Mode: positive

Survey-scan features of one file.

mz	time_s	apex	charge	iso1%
169.983	21	2.3e4	-	-
369.026	21	2.1e4	-	-
185.958	21	2.1e4	-	-
479.955	21	1.6e4	-	-
353.052	21	1.5e4	-	-
290.145	21	1.1e4	-	-
320.975	21	1.0e4	-	-
516.029	21	7.8e3	-	-
238.042	21	7.6e3	-	-
385.000	21	7.4e3	-	-
441.178	21	7.1e3	-	-
151.046	21	5.3e3	-	-
124.998	22	1.5e4	-	-
430.013	22	1.1e4	-	-
241.029	22	9.8e3	-	-
435.985	22	9.5e3	-	-
467.974	22	8.5e3	-	-
304.163	22	7.6e3	-	-
451.995	22	7.2e3	-	-
331.069	22	5.8e3	-	-
483.947	22	5.6e3	-	-
304.999	22	5.6e3	-	-
336.948	22	5.5e3	-	-
159.075	22	5.5e4	-	-
489.117	22	5.0e4	-	-
283.017	22	3.7e4	-	-
84.042	22	3.4e4	-	-
126.019	22	2.2e4	-	-
298.992	22	2.1e4	-	-
511.098	22	2.0e4	-	-
102.052	22	1.3e4	-	-
284.081	22	8.3e3	-	-
381.081	22	5.1e4	1	13
219.047	22	3.5e4	-	-
324.049	22	8.6e3	-	-
114.064	22	1.9e4	-	-
129.063	22	1.7e4	-	-
112.998	22	1.4e4	-	-
730.237	22	6.8e3	1	29
340.021	22	6.3e3	-	-
255.062	22	5.8e3	-	-
310.112	22	5.5e3	-	-
449.076	23	6.1e4	1	14
527.159	23	5.8e4	1	16
543.134	23	4.7e4	1	16
288.246	23	4.2e4	-	-
332.095	23	2.5e4	-	-
348.069	23	2.2e4	-	-
171.148	23	1.4e4	-	-
132.343	23	1.3e4	-	-
487.033	23	1.3e4	-	-
138.053	23	9.0e3	-	-
370.072	23	8.2e3	-	-
503.008	23	5.4e3	-	-
563.020	23	5.2e3	-	-
102.089	23	3.1e4	1	5
298.051	23	2.4e4	-	-
264.118	23	2.1e4	-	-
244.078	23	1.7e4	-	-
228.978	23	1.4e4	-	-
308.091	23	8.2e3	-	-
427.306	23	7.6e3	-	-
568.184	23	7.3e3	-	-
369.248	23	7.2e3	1	27
471.062	23	6.7e3	-	-
584.159	23	6.0e3	1	26
247.041	23	5.5e4	1	6
689.214	23	3.6e4	1	21
705.190	23	2.8e4	1	25
371.059	23	1.1e4	-	-
317.194	23	1.0e4	-	-
362.014	23	9.5e3	-	-
851.276	23	8.0e3	-	-
546.302	23	7.1e3	-	-
329.194	23	6.7e3	-	-
403.085	23	6.3e3	-	-
188.127	24	2.3e4	-	-
230.094	24	2.3e4	-	-
112.048	24	2.1e4	-	-
277.103	24	2.1e4	-	-
136.059	24	1.8e4	-	-
517.262	24	1.7e4	1	31
263.015	24	1.5e4	-	-
186.108	24	1.3e4	-	-
461.271	24	1.3e4	1	22
324.056	24	1.1e4	-	-
346.039	24	1.1e4	-	-
360.223	24	1.1e4	-	-
363.188	24	1.1e4	-	-
194.046	24	1.0e4	-	-
343.206	24	9.5e3	-	-
374.219	24	8.4e3	-	-
314.084	24	8.3e3	-	-
228.081	24	8.1e3	-	-
238.036	24	7.7e3	-	-
187.105	24	7.6e3	-	-
152.055	24	7.5e3	-	-
330.061	24	7.2e3	-	-
88.019	24	7.2e3	-	-
276.116	24	6.9e3	-	-
